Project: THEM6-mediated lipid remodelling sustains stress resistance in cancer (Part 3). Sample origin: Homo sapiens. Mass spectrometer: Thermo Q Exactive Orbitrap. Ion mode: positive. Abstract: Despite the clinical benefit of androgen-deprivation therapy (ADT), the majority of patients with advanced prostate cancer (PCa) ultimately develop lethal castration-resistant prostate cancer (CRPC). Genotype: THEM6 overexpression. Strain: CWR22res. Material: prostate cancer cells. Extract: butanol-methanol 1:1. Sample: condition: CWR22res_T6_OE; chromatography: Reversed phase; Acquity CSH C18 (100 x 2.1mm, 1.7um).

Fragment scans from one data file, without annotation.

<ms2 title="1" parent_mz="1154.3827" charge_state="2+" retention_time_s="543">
<peak_mz>162.856 184.073 218.818 252.915 266.501 297.216 397.800 406.017 420.495 452.069 761.588 786.608 918.266 1236.741</peak_mz>
<h>139 999 178 194 208 180 216 275 203 235 460 303 288 294</h>
</ms2>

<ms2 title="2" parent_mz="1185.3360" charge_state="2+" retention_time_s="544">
<peak_mz>605.549 606.552 607.561</peak_mz>
<h>999 504 34</h>
</ms2>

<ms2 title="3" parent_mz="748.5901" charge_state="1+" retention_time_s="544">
<peak_mz>184.073 524.325 735.722</peak_mz>
<h>999 32 33</h>
</ms2>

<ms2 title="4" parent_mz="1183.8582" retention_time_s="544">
<peak_mz>184.073 185.076 605.547 606.549 786.596 787.599 885.396</peak_mz>
<h>999 30 386 194 142 68 31</h>
</ms2>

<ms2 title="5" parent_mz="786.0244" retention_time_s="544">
<peak_mz>184.073</peak_mz>
<h>999</h>
</ms2>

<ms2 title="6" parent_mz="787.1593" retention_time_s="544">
<peak_mz>184.073 185.076</peak_mz>
<h>999 108</h>
</ms2>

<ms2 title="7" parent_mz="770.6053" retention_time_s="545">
<peak_mz>184.073 770.604</peak_mz>
<h>999 51</h>
</ms2>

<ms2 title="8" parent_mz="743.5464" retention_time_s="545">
<peak_mz>184.073 194.906 313.271 545.443 602.523 648.382</peak_mz>
<h>287 125 179 148 999 163</h>
</ms2>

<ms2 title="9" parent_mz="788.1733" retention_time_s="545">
<peak_mz>184.073 185.076 186.077</peak_mz>
<h>999 219 78</h>
</ms2>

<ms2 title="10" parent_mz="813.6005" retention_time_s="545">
<peak_mz>120.135 142.008 170.855 184.073 185.076 186.077 207.997 360.027 389.358 575.510 606.547 628.526 739.464</peak_mz>
<h>64 65 57 899 275 266 999 62 65 75 93 80 84</h>
</ms2>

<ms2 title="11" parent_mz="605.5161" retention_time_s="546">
<peak_mz>57.070 63.028 133.953 359.153</peak_mz>
<h>764 701 806 999</h>
</ms2>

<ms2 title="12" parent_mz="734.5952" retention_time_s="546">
<peak_mz>184.073</peak_mz>
<h>999</h>
</ms2>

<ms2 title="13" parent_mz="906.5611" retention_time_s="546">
<peak_mz>77.882 146.982 190.058 221.234 266.071 625.510 780.257 808.582</peak_mz>
<h>186 187 218 212 224 296 240 999</h>
</ms2>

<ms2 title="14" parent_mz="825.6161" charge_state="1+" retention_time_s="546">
<peak_mz>66.041 85.915 184.072 349.986 711.410</peak_mz>
<h>131 151 999 165 215</h>
</ms2>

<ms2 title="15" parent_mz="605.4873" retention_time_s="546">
<peak_mz>97.925 251.214 505.187 573.621</peak_mz>
<h>709 819 999 971</h>
</ms2>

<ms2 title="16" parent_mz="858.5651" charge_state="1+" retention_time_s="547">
<peak_mz>113.994 184.073 227.801 354.659 558.568 567.554 611.956 828.245</peak_mz>
<h>84 999 85 101 105 106 124 119</h>
</ms2>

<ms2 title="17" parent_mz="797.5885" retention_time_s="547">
<peak_mz>146.981 184.073 185.077 625.511</peak_mz>
<h>39 999 100 32</h>
</ms2>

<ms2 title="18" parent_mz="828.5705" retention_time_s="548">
<peak_mz>161.944 292.264 439.220 643.564</peak_mz>
<h>95 78 89 999</h>
</ms2>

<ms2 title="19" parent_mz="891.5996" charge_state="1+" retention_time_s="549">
<peak_mz>63.912 216.863 321.875 380.380 583.708 587.560 631.562</peak_mz>
<h>177 184 186 173 203 224 999</h>
</ms2>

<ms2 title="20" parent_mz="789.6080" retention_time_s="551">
<peak_mz>184.073 185.076 186.077 187.080 789.605</peak_mz>
<h>999 322 254 33 106</h>
</ms2>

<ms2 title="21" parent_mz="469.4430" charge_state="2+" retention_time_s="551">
<peak_mz>71.314 111.947 153.333 268.298 275.445 304.159 309.037 341.352 410.995 415.630 458.946 469.445 640.367 900.468</peak_mz>
<h>141 137 138 331 141 158 160 999 154 210 161 334 145 174</h>
</ms2>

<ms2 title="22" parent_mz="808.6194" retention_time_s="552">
<peak_mz>86.096 138.056 146.981 184.073 230.163 494.212 533.269 600.909 603.533 625.514 627.215 675.795 749.509 760.576</peak_mz>
<h>159 30 225 999 35 33 34 36 62 248 36 36 246 41</h>
</ms2>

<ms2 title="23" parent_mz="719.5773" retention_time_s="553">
<peak_mz>184.073 577.515 578.521</peak_mz>
<h>128 59 999</h>
</ms2>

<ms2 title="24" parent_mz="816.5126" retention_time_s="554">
<peak_mz>59.931 65.017 81.070 127.161 129.850 184.073 186.077 349.342 577.431 577.517 597.990 601.962 631.564 806.379</peak_mz>
<h>35 33 34 36 34 82 42 44 71 999 51 45 639 40</h>
</ms2>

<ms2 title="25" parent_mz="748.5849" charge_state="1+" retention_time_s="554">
<peak_mz>184.073 748.583</peak_mz>
<h>999 71</h>
</ms2>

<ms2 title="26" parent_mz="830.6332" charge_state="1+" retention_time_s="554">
<peak_mz>60.041 63.052 113.006 184.073 275.872 445.951 496.184 598.467 614.368 786.588</peak_mz>
<h>84 100 102 999 135 154 122 132 136 201</h>
</ms2>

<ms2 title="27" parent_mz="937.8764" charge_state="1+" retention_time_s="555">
<peak_mz>79.037 93.070 137.023 200.789 249.193 294.750 341.351 651.579 868.649 884.721 890.011</peak_mz>
<h>294 266 314 341 310 336 999 873 392 361 395</h>
</ms2>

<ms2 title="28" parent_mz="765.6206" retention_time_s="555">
<peak_mz>72.975 139.922 184.073 185.077 299.283 544.228 765.620</peak_mz>
<h>58 61 999 79 59 88 144</h>
</ms2>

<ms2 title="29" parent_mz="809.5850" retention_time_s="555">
<peak_mz>146.982 184.073 626.513 809.579</peak_mz>
<h>87 999 132 106</h>
</ms2>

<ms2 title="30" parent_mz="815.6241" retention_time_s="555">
<peak_mz>71.886 118.893 184.073 185.076 186.077 272.720 294.230 324.100 728.761</peak_mz>
<h>99 98 999 379 213 102 97 101 121</h>
</ms2>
